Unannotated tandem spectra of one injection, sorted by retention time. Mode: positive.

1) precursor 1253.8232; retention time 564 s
m/e  rel_int
531.239  100
559.234  56
591.261  51
515.244  33
609.271  25
485.234  19
503.244  17
532.242  14
549.251  12
592.266  10
560.238  10
607.256  9
518.232  9
541.223  8

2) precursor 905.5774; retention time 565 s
m/e  rel_int
567.261  100
627.281  83
626.274  29
568.264  21
595.255  20
628.285  16
538.256  11
566.252  11
493.220  11
539.262  10
596.260  6
504.248  6
507.238  6
537.252  6

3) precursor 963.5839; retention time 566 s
m/e  rel_int
607.255  100
685.286  86
625.266  75
579.260  71
635.250  60
667.276  59
597.273  40
551.229  31
591.261  29
626.272  29
686.289  19
608.259  19
624.257  18
561.251  17

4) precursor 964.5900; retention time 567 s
m/e  rel_int
607.255  100
625.265  93
685.286  90
579.261  83
626.270  58
667.276  58
635.250  57
608.258  56
686.290  54
597.274  46
580.264  41
551.228  36
668.279  35
636.253  35

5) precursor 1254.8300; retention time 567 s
m/e  rel_int
531.241  100
559.236  53
591.262  45
532.244  41
515.246  33
560.239  26
609.272  25
592.265  25
485.235  23
503.246  19
516.250  16
549.251  14
533.253  12
518.231  11

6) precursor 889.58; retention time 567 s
m/e  rel_int
532.244  100
531.241  56
560.239  54
516.249  35
504.250  33
592.265  32
533.247  28
559.235  28
550.255  27
503.245  25
486.241  24
515.245  23
485.235  19
549.250  19

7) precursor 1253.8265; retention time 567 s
m/e  rel_int
531.241  100
559.236  53
591.262  52
515.246  32
609.272  26
485.235  20
503.246  18
532.244  16
549.251  13
607.257  12
518.232  11
560.240  11
460.227  9
592.267  9

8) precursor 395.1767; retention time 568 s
m/e  rel_int
98.097  100
311.118  52
182.155  15
312.121  5

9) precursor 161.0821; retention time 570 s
m/e  rel_int
161.082  100
120.056  76
121.064  54
93.045  31
79.030  28
134.071  20
68.050  18
63.921  14
105.070  13
119.086  12
80.037  10
133.101  9
138.066  8
96.045  7

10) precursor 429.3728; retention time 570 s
m/e  rel_int
165.091  100
57.071  21
163.112  19
71.086  16
191.107  16
177.091  15
205.122  13
149.096  12
85.102  8
95.086  7
175.112  7
166.094  6
219.138  6
81.070  6

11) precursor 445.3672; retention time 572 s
m/e  rel_int
57.070  100
69.070  90
151.075  85
83.086  69
179.070  68
95.086  61
81.070  61
71.086  57
137.059  57
139.075  54
109.101  40
97.101  39
181.085  35
85.102  31

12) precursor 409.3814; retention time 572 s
m/e  rel_int
95.086  100
137.132  70
81.070  61
109.101  44
123.117  28
121.101  27
135.116  22
107.085  20
69.070  20
83.086  19
149.132  19
147.116  15
163.148  11
133.101  10

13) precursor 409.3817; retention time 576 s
m/e  rel_int
95.086  100
109.101  62
137.132  51
81.070  47
121.101  41
123.116  40
135.116  31
107.086  29
149.132  27
141.054  23
69.070  18
203.179  17
163.147  16
217.195  15

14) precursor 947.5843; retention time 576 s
m/e  rel_int
609.269  100
669.290  96
668.282  29
670.292  19
610.272  18
595.253  15
535.232  13
567.259  11
549.249  10
536.238  7
507.237  5
568.263  5
596.256  5

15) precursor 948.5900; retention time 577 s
m/e  rel_int
609.269  100
669.289  99
670.293  55
610.272  55
668.282  26
567.259  13
595.253  13
535.233  12
536.237  10
596.258  10
568.263  9
507.239  8
549.249  8
671.297  7

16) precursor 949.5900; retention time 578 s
m/e  rel_int
670.292  100
610.272  98
669.288  69
609.268  52
671.295  32
611.275  31
568.262  15
596.256  15
536.237  14
668.282  10
537.244  9
595.252  9
567.258  9
535.234  7

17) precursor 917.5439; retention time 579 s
m/e  rel_int
474.206  100
533.219  53
506.233  52
475.212  31
561.253  25
534.224  23
473.197  17
547.236  16
649.268  15
487.215  15
519.196  13
589.246  12
839.510  12
607.255  12

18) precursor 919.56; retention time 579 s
m/e  rel_int
563.231  100
475.210  26
591.225  25
535.234  23
623.252  20
547.235  19
564.233  18
517.225  17
474.206  17
534.225  15
581.242  15
554.255  13
553.249  12
507.239  10

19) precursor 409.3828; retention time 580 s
m/e  rel_int
95.086  100
109.101  75
81.070  55
137.132  52
121.101  47
123.117  39
107.086  32
135.117  31
149.132  26
203.180  21
133.101  18
163.148  18
217.195  17
69.070  16

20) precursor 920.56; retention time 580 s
m/e  rel_int
563.229  100
564.232  54
591.223  25
547.234  21
535.233  20
623.250  19
517.224  18
592.226  15
581.240  13
624.253  11
548.238  11
536.238  11
518.232  9
553.246  9

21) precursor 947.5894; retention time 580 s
m/e  rel_int
609.270  100
669.291  86
668.284  28
595.254  20
610.273  20
535.234  18
670.294  16
549.250  10
567.261  10
536.239  7
596.258  6
507.240  5
568.266  5

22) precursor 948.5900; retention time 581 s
m/e  rel_int
609.271  100
669.291  91
610.274  64
670.295  51
668.284  28
595.255  24
535.234  18
596.258  15
536.239  15
593.239  13
567.262  13
549.251  9
611.279  8
568.265  8

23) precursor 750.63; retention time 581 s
m/e  rel_int
750.630  100
95.086  2
81.070  1
109.101  1
58.066  1
643.958  1
121.101  1
107.086  1
133.102  1
149.133  1
119.086  1
523.084  1
147.117  1
465.350  1

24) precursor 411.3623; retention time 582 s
m/e  rel_int
83.086  100
97.065  43
69.070  41
109.065  34
55.055  22
57.071  19
81.070  18
97.101  16
411.361  13
95.086  11
109.101  10
71.086  10
175.112  9
135.117  8

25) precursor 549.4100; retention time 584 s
m/e  rel_int
119.086  100
95.086  97
69.070  94
121.101  81
133.065  79
145.101  72
81.070  68
107.086  68
133.101  59
157.102  58
105.070  56
93.070  54
123.117  52
171.117  51

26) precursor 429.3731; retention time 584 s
m/e  rel_int
165.091  100
57.071  16
163.112  16
191.107  14
71.086  14
205.122  13
177.091  12
149.096  10
164.083  7
85.102  7
95.086  6
175.112  5
166.095  5
219.138  5

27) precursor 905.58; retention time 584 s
m/e  rel_int
579.224  100
626.274  67
493.224  56
580.227  44
627.278  37
553.246  27
494.228  25
565.246  22
567.261  18
566.249  16
554.249  15
625.266  13
593.240  8
519.198  8

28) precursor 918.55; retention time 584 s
m/e  rel_int
561.212  100
487.213  71
562.215  64
545.218  41
529.225  38
488.217  38
589.237  34
515.207  30
501.230  29
533.217  24
590.234  23
546.223  22
530.228  20
534.222  15

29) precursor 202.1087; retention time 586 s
m/e  rel_int
161.082  100
120.056  15
202.109  12
179.093  6
93.045  6
79.030  6
121.064  5
162.087  4

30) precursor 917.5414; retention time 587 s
m/e  rel_int
561.213  100
589.206  30
545.218  28
515.208  25
562.216  19
533.219  19
621.235  12
487.213  10
571.198  9
543.203  7
590.210  6
551.230  6
579.223  6
534.225  5

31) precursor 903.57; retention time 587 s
m/e  rel_int
547.238  100
575.230  48
531.241  48
565.245  32
607.256  31
519.244  31
579.223  29
626.273  28
548.240  26
501.232  25
493.222  20
625.267  18
529.226  17
537.256  12

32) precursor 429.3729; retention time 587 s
m/e  rel_int
165.091  100
57.071  17
71.086  15
163.112  14
205.122  13
191.107  12
177.091  11
149.096  10
164.083  10
85.102  7
95.086  6
219.138  5
175.112  5
166.094  5

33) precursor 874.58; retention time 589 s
m/e  rel_int
594.278  100
595.282  94
534.258  87
535.261  79
593.273  39
533.255  31
596.284  20
536.264  17
461.226  14
460.221  12
462.234  8
592.268  6
521.246  5
520.241  5

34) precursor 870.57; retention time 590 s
m/e  rel_int
533.255  100
593.276  98
592.268  34
459.218  14
519.239  7
460.225  6

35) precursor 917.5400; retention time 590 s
m/e  rel_int
561.212  100
533.218  56
545.218  44
589.205  35
621.236  27
515.207  24
579.222  20
562.215  19
839.506  17
551.232  16
534.221  15
474.204  14
639.241  13
543.203  10

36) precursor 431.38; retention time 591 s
m/e  rel_int
165.091  100
164.083  34
166.094  31
57.071  12
205.122  10
167.070  9
71.086  8
177.091  5
206.126  5
85.102  5
163.112  5
431.383  5
191.107  4
149.096  4

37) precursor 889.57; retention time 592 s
m/e  rel_int
532.242  100
550.255  100
610.274  89
504.248  81
549.249  71
592.264  64
503.244  55
560.237  55
531.239  50
609.269  48
533.248  47
551.259  47
593.269  41
522.263  40

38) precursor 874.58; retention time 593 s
m/e  rel_int
594.278  100
595.282  94
534.258  89
535.261  84
593.273  42
533.255  31
596.285  23
536.264  18
461.227  17
460.222  13
462.233  8
592.269  6
521.246  6
459.219  5

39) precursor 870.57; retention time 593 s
m/e  rel_int
533.255  100
593.276  97
592.268  35
459.217  15
519.238  7
460.224  6
531.239  4

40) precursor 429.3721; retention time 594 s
m/e  rel_int
165.091  100
57.071  17
71.086  15
163.111  14
205.122  14
177.091  12
191.106  12
149.096  10
85.101  7
164.083  7
95.086  6
219.137  6
175.112  6
166.094  5

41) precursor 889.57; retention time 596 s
m/e  rel_int
532.243  100
550.254  89
610.274  78
504.249  74
549.250  63
592.264  61
531.240  52
560.238  51
551.259  46
609.270  45
503.245  43
533.249  40
593.271  34
522.264  31

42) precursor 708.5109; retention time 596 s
m/e  rel_int
495.266  100
439.204  48
496.270  30
440.207  15
551.329  13
383.141  13
57.071  5
497.275  4

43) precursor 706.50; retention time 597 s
m/e  rel_int
495.267  100
439.204  53
383.141  13
496.270  13
551.329  11
57.071  6
440.208  6

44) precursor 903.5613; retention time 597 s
m/e  rel_int
565.245  100
625.265  73
566.248  23
624.257  18
626.269  17
593.238  11
491.205  9
531.240  7
567.260  6
492.207  4
507.239  4
591.258  4

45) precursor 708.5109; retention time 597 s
m/e  rel_int
495.266  100
439.203  55
496.269  52
440.207  21
383.141  13
551.328  13
497.273  9
57.071  7
552.332  6
384.143  5

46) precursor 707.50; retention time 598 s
m/e  rel_int
495.266  100
439.203  53
496.269  30
383.141  14
440.207  14
551.329  12
57.071  6

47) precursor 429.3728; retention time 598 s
m/e  rel_int
165.091  100
57.071  18
163.112  16
71.086  14
177.091  13
191.107  13
205.122  12
149.096  11
85.102  8
164.083  7
95.086  6
81.070  6
166.094  5
219.138  5

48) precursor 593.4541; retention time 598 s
m/e  rel_int
593.454  100
533.255  32
534.257  11
460.226  6
461.234  5
310.311  3
505.221  3
327.153  2

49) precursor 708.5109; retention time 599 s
m/e  rel_int
495.266  100
439.203  44
496.270  31
440.207  17
551.328  11
383.141  11
57.071  4

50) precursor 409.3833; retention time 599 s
m/e  rel_int
95.086  100
109.101  81
81.070  51
121.101  49
137.132  41
135.117  36
123.117  33
107.086  32
149.132  32
69.070  25
147.116  21
203.179  19
163.148  19
191.180  18

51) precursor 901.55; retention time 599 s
m/e  rel_int
563.229  100
623.250  43
564.233  20
622.242  15
624.253  10
579.261  7
487.210  7
489.193  6
531.242  6
491.205  5
519.245  5
69.070  4
490.197  4

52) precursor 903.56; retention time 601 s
m/e  rel_int
564.232  100
565.242  95
563.228  57
625.263  57
624.253  55
623.248  32
566.246  19
626.269  17
491.204  12
593.238  9
69.070  8
580.263  7
493.222  7
490.196  7

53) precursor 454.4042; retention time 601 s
m/e  rel_int
454.404  100
83.086  48
69.070  15
60.045  14
81.070  10
318.792  9
55.055  8
336.803  6
57.071  6
97.101  6
308.808  6
71.086  5
70.066  4
436.392  3

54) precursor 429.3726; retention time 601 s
m/e  rel_int
165.091  100
57.071  19
163.112  15
71.086  15
191.107  14
177.091  14
205.122  13
149.096  10
81.071  7
85.102  7
164.083  7
95.086  6
69.071  6
175.112  5

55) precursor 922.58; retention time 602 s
m/e  rel_int
844.544  100
843.540  98
826.533  62
825.531  55
531.239  46
515.244  42
854.528  38
473.234  36
559.233  34
853.525  33
533.254  32
532.243  28
485.234  28
560.237  21

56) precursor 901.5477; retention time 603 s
m/e  rel_int
563.229  100
623.250  45
564.232  21
622.242  13
624.252  10
579.261  7
489.191  7
491.206  5
519.240  4
549.212  4

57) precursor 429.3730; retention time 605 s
m/e  rel_int
165.091  100
57.071  16
163.111  15
71.086  14
191.106  14
205.122  13
177.091  12
149.096  10
164.083  9
85.102  8
95.086  7
81.070  6
175.112  5
69.071  5

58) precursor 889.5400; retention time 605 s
m/e  rel_int
551.228  100
581.201  89
610.242  51
477.191  49
549.212  44
582.200  41
550.221  25
478.195  25
537.212  22
479.207  21
609.242  20
611.245  20
552.231  17
538.215  14

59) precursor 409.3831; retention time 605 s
m/e  rel_int
95.086  100
109.101  67
137.132  63
81.070  47
123.117  41
135.117  32
149.132  30
121.101  28
163.148  23
107.086  22
69.070  16
191.179  15
147.116  14
93.070  12

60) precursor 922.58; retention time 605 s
m/e  rel_int
844.546  100
843.542  91
503.244  87
826.535  84
531.240  82
825.531  74
515.244  72
559.235  61
854.530  56
532.243  49
853.527  49
473.234  48
504.249  45
485.234  39

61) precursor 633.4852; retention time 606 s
m/e  rel_int
633.486  100
204.112  76
147.042  17
367.188  17
205.116  9
451.356  8
225.111  5

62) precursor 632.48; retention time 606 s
m/e  rel_int
204.112  100
147.042  20
451.353  17
367.188  10
223.094  9
81.070  7

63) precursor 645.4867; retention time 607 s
m/e  rel_int
219.100  100
237.110  36
191.104  15
220.102  5
645.492  4

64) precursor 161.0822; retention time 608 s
m/e  rel_int
161.082  100
120.056  66
121.064  50
93.045  30
79.029  22
134.071  22
68.050  13
80.037  10
105.070  9
119.085  8
119.060  7
95.061  6
138.066  5
133.101  5

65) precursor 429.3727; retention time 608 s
m/e  rel_int
165.091  100
57.071  19
163.112  15
71.086  13
205.122  13
177.091  13
191.107  11
149.096  10
164.083  9
85.102  7
81.070  7
95.086  7
166.095  5
175.112  5

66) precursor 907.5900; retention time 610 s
m/e  rel_int
828.551  100
594.279  77
534.259  70
846.560  66
829.554  62
888.572  60
593.275  50
533.256  44
847.564  40
889.574  35
576.269  28
460.222  24
535.263  24
595.282  22

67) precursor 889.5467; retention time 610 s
m/e  rel_int
551.229  100
611.250  69
610.242  21
552.231  21
612.253  12
477.191  11
478.196  7
581.198  5
537.210  5

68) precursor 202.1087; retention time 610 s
m/e  rel_int
161.082  100
120.056  14
202.110  12
93.045  6
79.030  6
121.064  5
134.071  5
162.087  5
179.093  4

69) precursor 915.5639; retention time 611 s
m/e  rel_int
575.229  100
577.245  46
587.229  40
547.234  37
576.233  22
574.222  19
559.235  18
531.241  16
549.249  12
591.261  12
588.233  11
560.241  10
500.223  10
530.231  9

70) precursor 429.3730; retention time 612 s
m/e  rel_int
165.091  100
57.071  18
71.086  15
163.112  14
205.123  14
177.091  13
191.107  12
164.083  9
149.096  8
85.102  7
95.086  7
175.112  5
81.070  5
219.139  5

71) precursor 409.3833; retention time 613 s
m/e  rel_int
95.086  100
109.101  74
81.070  54
137.132  50
123.117  41
121.101  34
149.132  29
107.086  28
135.117  24
163.148  22
161.132  15
69.070  14
133.101  13
175.148  12

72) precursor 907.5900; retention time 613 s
m/e  rel_int
828.549  100
846.559  58
829.551  50
888.570  46
594.279  45
534.257  39
889.574  33
593.274  32
847.560  30
533.254  25
64.009  21
460.222  19
576.272  17
800.552  16

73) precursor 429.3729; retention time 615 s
m/e  rel_int
165.091  100
57.071  16
163.112  16
71.086  15
191.107  14
177.091  14
205.122  13
149.096  10
95.086  9
164.083  8
85.102  8
81.070  6
166.094  5
175.112  5

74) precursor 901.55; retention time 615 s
m/e  rel_int
563.229  100
623.250  21
564.232  20
529.225  9
622.244  8
545.221  6
517.224  6
489.188  5
519.242  5
546.223  5
499.215  5
491.204  4
624.249  4
549.211  4

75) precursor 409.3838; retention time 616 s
m/e  rel_int
95.086  100
109.101  61
137.132  60
81.070  51
123.117  38
121.101  32
149.132  31
135.117  25
107.086  22
69.070  21
163.148  21
133.101  15
231.210  13
147.117  12

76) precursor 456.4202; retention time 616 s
m/e  rel_int
456.420  100
81.070  20
60.045  13
93.070  7
95.086  6
109.101  5
71.086  4
161.133  4
147.117  4
70.066  4
107.086  4
85.102  3
133.101  3
135.117  3

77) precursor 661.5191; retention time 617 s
m/e  rel_int
235.130  100
253.141  61
253.104  20
661.517  15
81.070  6
95.086  5
251.125  5
109.101  5
236.134  4

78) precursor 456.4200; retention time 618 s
m/e  rel_int
456.419  100
81.070  32
60.045  17
95.086  9
93.070  8
70.066  7
85.101  5
97.101  5
71.086  5
109.101  5
107.086  5
121.101  4
135.117  4
161.132  4

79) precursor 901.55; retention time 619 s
m/e  rel_int
563.229  100
623.249  34
605.239  25
564.232  19
529.223  18
545.218  17
517.224  11
622.241  11
595.254  11
499.213  9
489.190  9
624.253  8
69.070  8
535.237  7

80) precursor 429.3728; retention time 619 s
m/e  rel_int
165.091  100
57.071  16
163.112  15
71.086  13
191.107  13
205.122  13
177.091  11
149.096  10
164.083  8
85.102  8
95.086  7
166.094  7
81.070  7
175.112  6

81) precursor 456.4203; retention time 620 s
m/e  rel_int
456.420  100
81.070  20
60.045  12
93.070  5
107.086  5
95.086  4
70.066  4
109.101  3
135.117  3
147.117  3
397.383  3
438.409  3
85.102  3
57.071  3

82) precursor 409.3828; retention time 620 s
m/e  rel_int
95.086  100
109.101  75
137.132  65
81.070  61
123.117  48
121.101  40
149.132  38
135.117  38
69.070  30
107.086  29
147.117  19
163.148  19
111.117  18
133.101  17

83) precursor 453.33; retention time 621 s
m/e  rel_int
318.792  100
336.803  83
187.037  74
308.808  71
285.816  31
325.812  25
208.883  24
326.817  21
226.893  19
363.790  17
453.332  16
291.805  14
381.801  13
309.816  12

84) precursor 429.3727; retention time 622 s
m/e  rel_int
165.091  100
57.071  19
163.111  16
177.091  15
205.122  15
191.106  13
71.086  13
149.096  9
164.083  9
95.086  8
85.101  8
81.070  6
219.137  5
69.070  5

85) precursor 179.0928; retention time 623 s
m/e  rel_int
137.082  100
56.014  34
95.061  26
97.040  20
136.087  17
179.093  17
110.072  12
138.102  10
120.056  8
162.102  7
161.082  6
97.076  6
68.050  6
112.087  6

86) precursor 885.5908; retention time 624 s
m/e  rel_int
533.254  100
607.291  83
606.283  26
534.258  24
608.293  18
547.233  17
535.273  13
459.218  11
460.224  7
532.242  5
548.235  4

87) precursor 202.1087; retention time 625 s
m/e  rel_int
161.082  100
120.056  18
202.109  15
93.045  7
79.029  6
134.071  5
179.092  5
162.087  5

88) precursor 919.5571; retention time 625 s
m/e  rel_int
491.244  100
563.266  83
519.279  71
503.245  50
477.270  49
535.262  45
518.230  42
475.211  33
531.238  30
504.250  25
492.251  24
549.248  22
506.269  21
460.225  20

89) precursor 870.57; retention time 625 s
m/e  rel_int
533.255  100
593.276  57
592.268  35
459.217  16
519.239  8
460.224  7
531.239  5

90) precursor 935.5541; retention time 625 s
m/e  rel_int
503.245  100
579.261  51
504.250  44
465.229  36
534.228  32
535.278  27
461.233  25
551.256  20
420.232  19
493.212  18
580.265  17
448.270  14
447.213  13
452.221  12

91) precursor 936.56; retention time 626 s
m/e  rel_int
503.245  100
504.250  76
579.262  49
535.279  38
580.265  31
534.229  29
465.229  29
493.212  23
461.234  23
553.222  22
505.259  21
551.254  20
466.234  19
420.232  19

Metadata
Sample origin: Euphorbiaceae
Mass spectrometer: Q-Exactive Plus
Preparation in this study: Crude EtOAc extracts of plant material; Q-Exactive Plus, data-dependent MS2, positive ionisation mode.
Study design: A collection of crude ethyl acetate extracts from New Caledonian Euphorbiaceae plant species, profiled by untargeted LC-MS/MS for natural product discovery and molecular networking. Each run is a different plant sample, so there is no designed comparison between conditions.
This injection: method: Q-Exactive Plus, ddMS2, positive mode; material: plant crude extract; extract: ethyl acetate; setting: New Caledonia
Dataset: New Caledonian Euphorbiaceae part1
